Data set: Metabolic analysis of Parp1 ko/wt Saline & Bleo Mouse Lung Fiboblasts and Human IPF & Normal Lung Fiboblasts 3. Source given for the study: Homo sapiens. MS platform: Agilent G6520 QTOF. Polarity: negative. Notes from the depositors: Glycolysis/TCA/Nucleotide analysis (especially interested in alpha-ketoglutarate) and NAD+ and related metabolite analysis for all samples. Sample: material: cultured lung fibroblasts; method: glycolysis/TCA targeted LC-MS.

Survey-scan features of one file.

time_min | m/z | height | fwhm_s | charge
31.03 | 121.032 | 1.1e3 | 64 | -
31.03 | 796.020 | 7.3e2 | 58 | -
31.03 | 298.999 | 5.9e2 | 10 | -
31.03 | 608.102 | 5.2e2 | 20 | -
31.04 | 603.956 | 7.4e2 | 6 | -
31.04 | 858.977 | 5.3e2 | 31 | -
31.06 | 265.150 | 7.8e2 | 11 | -
31.09 | 276.932 | 5.2e2 | 21 | -
31.11 | 312.908 | 1.1e3 | 14 | -
31.11 | 332.915 | 7.1e2 | 35 | -
31.12 | 259.921 | 6.9e2 | 8 | -
31.16 | 603.960 | 8.1e2 | 21 | -
31.16 | 152.936 | 6.1e2 | 24 | -
31.16 | 608.103 | 6.1e2 | 79 | -
31.16 | 287.910 | 6.0e2 | 25 | -
31.16 | 416.086 | 5.7e2 | 34 | -
31.16 | 138.018 | 5.5e2 | 13 | -
31.16 | 1036.059 | 5.2e2 | 27 | -
31.16 | 352.855 | 4.8e2 | 30 | -
31.19 | 728.995 | 1.1e3 | 102 | -
31.19 | 299.005 | 7.8e2 | 8 | -
31.19 | 897.021 | 7.3e2 | 47 | -
31.19 | 223.017 | 5.3e2 | 6 | -
31.19 | 481.959 | 4.9e2 | 15 | -
31.19 | 593.975 | 4.8e2 | 13 | -
31.21 | 603.957 | 6.8e2 | 61 | -
31.22 | 312.905 | 9.6e2 | 6 | -
31.22 | 263.054 | 9.6e2 | 18 | -
31.22 | 608.602 | 5.9e2 | 29 | -
31.24 | 325.017 | 6.4e2 | 13 | -
31.24 | 339.031 | 5.3e2 | 6 | -
31.26 | 199.171 | 8.1e2 | 15 | -
31.26 | 209.065 | 6.8e2 | 8 | -
31.27 | 116.970 | 1.1e3 | 30 | -
31.27 | 968.992 | 6.4e2 | 11 | -
31.27 | 305.022 | 5.9e2 | 6 | -
31.27 | 195.028 | 5.3e2 | 22 | -
31.29 | 314.905 | 5.8e2 | 26 | -
31.31 | 336.900 | 9.2e2 | 44 | -
31.31 | 311.167 | 8.5e2 | 22 | -
31.31 | 177.037 | 6.0e2 | 18 | -
31.31 | 271.153 | 5.9e2 | 6 | -
31.31 | 183.007 | 5.5e2 | 25 | -
31.32 | 150.936 | 5.3e2 | 20 | -
31.34 | 209.934 | 1.3e3 | 9 | -
31.34 | 176.987 | 9.2e2 | 69 | -
31.36 | 1008.004 | 1.1e3 | 159 | -
31.36 | 941.002 | 7.8e2 | 72 | -
31.36 | 174.991 | 7.5e2 | 20 | -
31.36 | 234.923 | 7.2e2 | 27 | -
31.36 | 884.008 | 6.7e2 | 68 | -
31.36 | 709.943 | 5.2e2 | 29 | -
31.37 | 330.919 | 1.2e3 | 52 | -
31.37 | 274.050 | 5.3e2 | 9 | -
31.42 | 136.935 | 8.6e2 | 89 | -
31.42 | 209.069 | 7.5e2 | 12 | -
31.44 | 235.180 | 1.2e3 | 24 | -
31.44 | 330.915 | 8.5e2 | 9 | -
31.44 | 234.920 | 6.6e2 | 8 | -
31.44 | 882.022 | 4.9e2 | 11 | -
31.46 | 151.050 | 7.5e2 | 7 | -
31.46 | 603.962 | 5.3e2 | 8 | -
31.46 | 183.003 | 5.2e2 | 8 | -
31.47 | 293.176 | 8.8e2 | 27 | -
31.47 | 940.999 | 7.7e2 | 45 | -
31.47 | 176.986 | 6.4e2 | 10 | -
31.49 | 209.066 | 6.4e2 | 4 | -
31.49 | 257.924 | 5.9e2 | 42 | -
31.51 | 227.202 | 1.1e3 | 24 | -
31.51 | 856.987 | 9.1e2 | 11 | -
31.51 | 1036.055 | 6.7e2 | 23 | -
31.52 | 263.051 | 7.3e2 | 10 | -
31.54 | 174.955 | 8.3e2 | 40 | -
31.54 | 298.999 | 7.2e2 | 29 | -
31.54 | 259.921 | 4.8e2 | 9 | -
31.56 | 314.910 | 4.8e2 | 6 | -
31.57 | 305.019 | 7.7e2 | 50 | -
31.61 | 312.907 | 1.0e3 | 25 | -
31.62 | 330.914 | 1.2e3 | 12 | -
31.62 | 1007.996 | 9.8e2 | 10 | 1
31.62 | 757.980 | 6.0e2 | 71 | -
31.62 | 150.933 | 5.9e2 | 20 | -
31.62 | 1006.978 | 5.4e2 | 43 | -
31.62 | 181.001 | 5.3e2 | 15 | -
31.64 | 999.020 | 7.0e2 | 9 | -
31.64 | 303.231 | 5.4e2 | 29 | -
31.66 | 263.055 | 1.0e3 | 22 | -
31.66 | 357.930 | 6.6e2 | 32 | -
31.67 | 287.909 | 4.9e2 | 18 | -
31.69 | 171.101 | 1.1e3 | 66 | -
31.69 | 177.041 | 9.1e2 | 35 | -
31.69 | 1046.006 | 8.3e2 | 119 | -
31.69 | 897.010 | 6.7e2 | 17 | -
31.69 | 249.976 | 6.5e2 | 18 | -
31.69 | 265.147 | 6.3e2 | 42 | -
31.70 | 121.032 | 1.0e3 | 19 | -
31.74 | 715.975 | 6.6e2 | 13 | -
31.74 | 199.170 | 5.8e2 | 11 | -
31.74 | 339.029 | 4.9e2 | 15 | -
31.75 | 1031.021 | 9.6e2 | 14 | -
